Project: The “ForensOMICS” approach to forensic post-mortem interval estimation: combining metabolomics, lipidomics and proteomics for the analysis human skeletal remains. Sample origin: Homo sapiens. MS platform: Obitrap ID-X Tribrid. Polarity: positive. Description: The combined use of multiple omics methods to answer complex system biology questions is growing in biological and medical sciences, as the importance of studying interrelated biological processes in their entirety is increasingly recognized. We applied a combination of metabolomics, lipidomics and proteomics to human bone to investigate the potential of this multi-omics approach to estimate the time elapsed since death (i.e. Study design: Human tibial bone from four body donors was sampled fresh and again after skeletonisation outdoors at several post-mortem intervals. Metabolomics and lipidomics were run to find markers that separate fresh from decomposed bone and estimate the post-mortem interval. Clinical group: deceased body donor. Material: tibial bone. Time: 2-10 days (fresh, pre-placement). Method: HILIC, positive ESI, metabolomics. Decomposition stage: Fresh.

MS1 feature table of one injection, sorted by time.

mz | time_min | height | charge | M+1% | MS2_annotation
130.1586 | 0.60 | 1.4e6 | - | - |
126.0545 | 0.95 | 7.0e5 | - | - | C6H8NO2+
130.1586 | 1.09 | 1.6e6 | - | - |
126.0545 | 1.24 | 7.0e5 | - | - | C6H8NO2+
130.1586 | 1.26 | 1.3e6 | - | - |
708.5097 | 1.60 | 1.1e7 | 1 | 48 |
721.5050 | 1.61 | 1.3e7 | 1 | 49 |
610.1824 | 1.61 | 1.3e6 | 1 | 52 |
684.2010 | 1.61 | 8.1e5 | 1 | 62 |
648.4605 | 1.61 | 6.7e5 | 1 | 27 |
685.4338 | 1.61 | 6.6e5 | 1 | 56 |
750.4049 | 1.61 | 6.3e5 | 1 | 51 |
914.7774 | 1.61 | 4.3e5 | 1 | 66 | C57H100O7 [M+NH4]+
934.6375 | 1.61 | 4.1e5 | 1 | 79 |
173.4619 | 1.63 | 5.8e5 | - | - |
680.4784 | 1.64 | 2.1e7 | 1 | 47 |
663.4522 | 1.64 | 1.7e7 | 1 | 49 |
647.4573 | 1.64 | 1.5e6 | - | - |
536.1640 | 1.64 | 1.5e6 | 1 | 49 |
130.1586 | 1.64 | 8.9e5 | - | - |
896.7673 | 1.66 | 3.9e5 | 1 | 74 |
415.0422 | 1.67 | 2.5e6 | 1 | 19 |
538.4665 | 1.67 | 1.7e6 | 1 | 35 |
654.5500 | 1.67 | 1.3e6 | 1 | 39 |
698.5759 | 1.67 | 1.3e6 | 1 | 37 |
610.5235 | 1.67 | 1.2e6 | 1 | 42 |
566.4975 | 1.67 | 1.0e6 | 1 | 26 |
742.6024 | 1.67 | 9.9e5 | 1 | 55 |
450.4146 | 1.67 | 9.8e5 | 1 | 27 |
471.1043 | 1.67 | 9.5e5 | - | - |
403.2322 | 1.67 | 8.5e5 | 1 | 17 |
433.3880 | 1.67 | 8.0e5 | 1 | 26 |
756.6180 | 1.67 | 7.1e5 | 1 | 42 |
786.6284 | 1.67 | 6.8e5 | 1 | 45 |
712.5919 | 1.67 | 6.6e5 | 1 | 46 |
916.7924 | 1.67 | 6.0e5 | 1 | 59 | C57H106NO7+
473.1020 | 1.67 | 5.9e5 | 1 | 28 |
668.5659 | 1.67 | 5.4e5 | 1 | 46 |
890.7774 | 1.67 | 5.2e5 | - | - |
800.6440 | 1.67 | 5.1e5 | 1 | 62 |
624.5393 | 1.67 | 4.6e5 | 1 | 43 |
844.6692 | 1.67 | 4.2e5 | 1 | 50 |
870.7518 | 1.67 | 4.0e5 | 1 | 60 |
522.4716 | 1.67 | 3.9e5 | 1 | 31 |
726.5706 | 1.67 | 3.9e5 | 1 | 35 |
582.4925 | 1.68 | 1.7e6 | 1 | 35 |
494.4407 | 1.68 | 1.7e6 | 1 | 34 |
674.4608 | 1.70 | 5.9e5 | - | - | C39H64NO8+
361.2215 | 1.70 | 5.7e5 | - | - |
419.3726 | 1.71 | 1.0e6 | 1 | 23 |
361.3306 | 1.71 | 8.7e5 | 1 | 28 |
420.4043 | 1.71 | 7.7e5 | 1 | 29 |
403.3778 | 1.71 | 4.7e5 | 1 | 23 |
820.7363 | 1.71 | 4.3e5 | 1 | 48 |
874.7825 | 1.72 | 4.1e6 | 1 | 59 |
267.1712 | 1.72 | 3.5e6 | 1 | 16 |
900.7978 | 1.72 | 3.3e6 | 1 | 59 |
508.4560 | 1.72 | 2.7e6 | 1 | 32 |
872.7673 | 1.72 | 2.3e6 | 1 | 65 |
902.8120 | 1.72 | 1.9e6 | 1 | 64 |
338.3408 | 1.72 | 1.9e6 | 1 | 26 | FA 22:1 amide, C22H43NO [M+H]+
436.3989 | 1.72 | 1.8e6 | 1 | 28 |
898.7827 | 1.72 | 1.8e6 | 1 | 74 | TG 54:5, C57H100O6 [M+NH4]+
464.4300 | 1.72 | 1.6e6 | 1 | 29 |
848.7666 | 1.72 | 1.5e6 | 1 | 43 | TG 50:2, C53H98O6 [M+NH4]+
375.3467 | 1.72 | 1.4e6 | 1 | 28 |
626.5186 | 1.72 | 1.3e6 | 1 | 34 |
846.7516 | 1.72 | 1.2e6 | 1 | 46 | TG 50:3, C53H96O6 [M+NH4]+
358.9794 | 1.72 | 1.1e6 | 1 | 13 |
211.1087 | 1.72 | 9.6e5 | - | - |
670.5449 | 1.72 | 9.1e5 | 1 | 45 |
466.4093 | 1.72 | 8.7e5 | 1 | 31 |
392.3732 | 1.72 | 8.7e5 | 1 | 29 |
422.3835 | 1.72 | 7.8e5 | 1 | 22 |
228.1951 | 1.72 | 6.0e5 | - | - |
714.5708 | 1.72 | 5.8e5 | 1 | 40 |
405.3569 | 1.72 | 5.6e5 | 1 | 33 |
688.4973 | 1.72 | 5.1e5 | - | - |
830.6547 | 1.72 | 4.6e5 | - | - |
226.1795 | 1.72 | 3.8e5 | - | - |
485.2888 | 1.73 | 9.8e6 | 1 | 33 | C29H41O6+
502.3154 | 1.73 | 9.0e6 | 1 | 32 |
543.3415 | 1.73 | 6.4e6 | 1 | 34 |
596.5081 | 1.73 | 3.8e6 | 1 | 38 |
552.4820 | 1.73 | 3.3e6 | 1 | 29 |
524.4508 | 1.73 | 3.1e6 | 1 | 28 |
530.3463 | 1.73 | 2.6e6 | 1 | 35 |
480.4250 | 1.73 | 2.5e6 | 1 | 34 |
651.4715 | 1.73 | 1.5e6 | 1 | 46 |
510.4352 | 1.73 | 8.2e5 | 1 | 32 |
669.4822 | 1.73 | 6.8e5 | 1 | 48 |
408.3679 | 1.73 | 6.6e5 | 1 | 25 |
570.4194 | 1.73 | 6.1e5 | 2 | 70 |
337.2000 | 1.73 | 5.3e5 | 1 | 35 |
347.3150 | 1.73 | 5.1e5 | 1 | 25 |
554.4610 | 1.73 | 5.0e5 | 1 | 42 |
529.4060 | 1.73 | 4.7e5 | 1 | 32 |
548.4066 | 1.73 | 4.6e5 | 2 | 86 |
391.3415 | 1.73 | 4.2e5 | - | - |
557.4376 | 1.73 | 4.1e5 | 1 | 43 |
732.4456 | 1.73 | 4.1e5 | - | - |
512.3781 | 1.73 | 4.0e5 | 2 | 45 |
364.3415 | 1.73 | 4.0e5 | - | - |
155.0463 | 1.73 | 4.0e5 | - | - |
636.4584 | 1.74 | 4.5e5 | 2 | 96 |
640.5342 | 1.76 | 5.1e6 | 1 | 41 |
438.3781 | 1.76 | 3.6e6 | 1 | 21 |
568.4768 | 1.76 | 3.3e6 | 1 | 39 |
394.3522 | 1.76 | 2.8e6 | 1 | 20 |
333.2990 | 1.76 | 2.0e6 | 1 | 20 |
377.3259 | 1.76 | 1.5e6 | 1 | 27 |
350.3259 | 1.76 | 1.4e6 | 1 | 25 |
380.3368 | 1.76 | 1.1e6 | 1 | 23 |
305.2678 | 1.76 | 1.0e6 | 1 | 14 |
319.2834 | 1.76 | 1.0e6 | 1 | 19 |
452.3939 | 1.76 | 9.5e5 | 1 | 32 |
363.3100 | 1.76 | 8.9e5 | 1 | 17 |
496.4198 | 1.76 | 8.1e5 | 1 | 39 |
151.0960 | 1.76 | 7.0e5 | - | - |
614.4456 | 1.76 | 6.9e5 | 2 | 64 |
592.4325 | 1.76 | 6.4e5 | - | - |
336.3100 | 1.76 | 6.2e5 | - | - |
776.4713 | 1.76 | 4.9e5 | 1 | 63 |
526.3937 | 1.76 | 4.9e5 | - | - |
534.3905 | 1.76 | 4.6e5 | 2 | 64 |
336.3251 | 1.76 | 4.6e5 | - | - |
578.4166 | 1.76 | 4.4e5 | 2 | 63 |
556.4037 | 1.76 | 4.2e5 | 2 | 76 |
600.4304 | 1.76 | 4.1e5 | 2 | 69 |
322.2942 | 1.76 | 4.0e5 | - | - |
584.3567 | 1.76 | 4.0e5 | - | - |
370.2950 | 1.76 | 3.8e5 | - | - |
684.5602 | 1.78 | 6.2e6 | 1 | 43 |
612.5029 | 1.78 | 4.0e6 | 1 | 38 |
328.3200 | 1.78 | 6.0e5 | - | - |
307.2470 | 1.78 | 6.0e5 | - | - |
820.4973 | 1.78 | 5.4e5 | 1 | 52 |
300.2888 | 1.79 | 5.6e5 | 1 | 22 | Palmitoylethanolamide, C18H37NO2 [M+H]+
816.6384 | 1.80 | 1.4e7 | 1 | 49 |
772.6124 | 1.80 | 1.2e7 | 1 | 45 |
728.5866 | 1.80 | 9.8e6 | 1 | 41 |
744.5816 | 1.80 | 7.4e6 | 1 | 42 |
700.5551 | 1.80 | 7.2e6 | 1 | 40 |
656.5291 | 1.80 | 5.7e6 | 1 | 33 |
526.4300 | 1.80 | 3.9e6 | 1 | 21 |
482.4042 | 1.80 | 3.4e6 | 1 | 29 |
570.4560 | 1.80 | 3.4e6 | 1 | 33 |
614.4821 | 1.80 | 2.9e6 | - | - |
512.4144 | 1.80 | 2.3e6 | 1 | 26 |
468.3885 | 1.80 | 1.9e6 | 1 | 27 |
424.3628 | 1.80 | 1.5e6 | 1 | 28 |
716.4352 | 1.80 | 1.3e6 | 1 | 38 |
249.2052 | 1.80 | 1.2e6 | - | - |
834.6400 | 1.80 | 1.1e6 | - | - |
291.2521 | 1.80 | 1.1e6 | 1 | 16 |
908.5491 | 1.80 | 8.2e5 | 1 | 58 |
628.3828 | 1.80 | 7.9e5 | 1 | 28 |
335.2188 | 1.80 | 7.7e5 | 1 | 18 | C18H32NaO4+
540.4457 | 1.80 | 7.7e5 | 1 | 29 |
864.5233 | 1.80 | 6.9e5 | 1 | 62 |
584.4713 | 1.80 | 6.9e5 | 1 | 34 |
658.4723 | 1.80 | 6.7e5 | 2 | 60 |
702.4979 | 1.80 | 6.0e5 | 2 | 69 |
277.2154 | 1.80 | 5.9e5 | 1 | 22 |
628.4978 | 1.80 | 5.7e5 | 1 | 39 |
724.5111 | 1.80 | 5.6e5 | 2 | 68 |
279.2310 | 1.80 | 5.1e5 | 1 | 28 |
680.9869 | 1.80 | 4.8e5 | - | - |
484.8802 | 1.80 | 4.4e5 | - | - |
666.4695 | 1.80 | 4.3e5 | 2 | 57 |
532.3834 | 1.80 | 4.1e5 | - | - |
622.4425 | 1.80 | 4.0e5 | 2 | 65 |
590.4247 | 1.80 | 3.9e5 | 1 | 41 |
860.6644 | 1.81 | 1.3e7 | 1 | 48 |
788.6073 | 1.81 | 7.6e6 | 1 | 46 |
905.6939 | 1.81 | 6.9e6 | 1 | 30 |
556.4404 | 1.81 | 1.9e6 | 1 | 27 |
760.4610 | 1.81 | 1.1e6 | 1 | 42 |
295.2259 | 1.81 | 9.2e5 | 1 | 16 | C18H31O3+
672.4091 | 1.81 | 8.6e5 | 1 | 48 |
952.5762 | 1.81 | 5.5e5 | 1 | 78 |
330.2629 | 1.81 | 5.5e5 | 1 | 28 | C18H36NO4+
904.8239 | 1.81 | 4.1e5 | - | - |
415.2110 | 1.82 | 1.7e6 | 1 | 28 |
804.4873 | 1.82 | 1.0e6 | 1 | 53 |
473.2638 | 1.82 | 5.9e5 | 1 | 28 |
672.5245 | 1.82 | 4.3e5 | 1 | 66 |
996.6017 | 1.82 | 4.0e5 | 1 | 100 |
832.6335 | 1.83 | 7.2e6 | 1 | 50 |
395.3627 | 1.83 | 2.8e6 | 1 | 26 |
658.5084 | 1.83 | 1.7e6 | 1 | 33 |
600.4667 | 1.83 | 1.3e6 | 1 | 36 |
453.4157 | 1.83 | 8.6e5 | 1 | 28 |
615.4841 | 1.83 | 8.3e5 | - | - |
460.2688 | 1.83 | 7.8e5 | 1 | 28 |
432.2373 | 1.83 | 7.1e5 | - | - |
703.5379 | 1.83 | 4.9e5 | 1 | 23 |
217.1614 | 1.83 | 4.3e5 | - | - | C12H25OS+
904.6906 | 1.85 | 1.3e7 | - | - |
948.7169 | 1.85 | 1.1e7 | 1 | 57 |
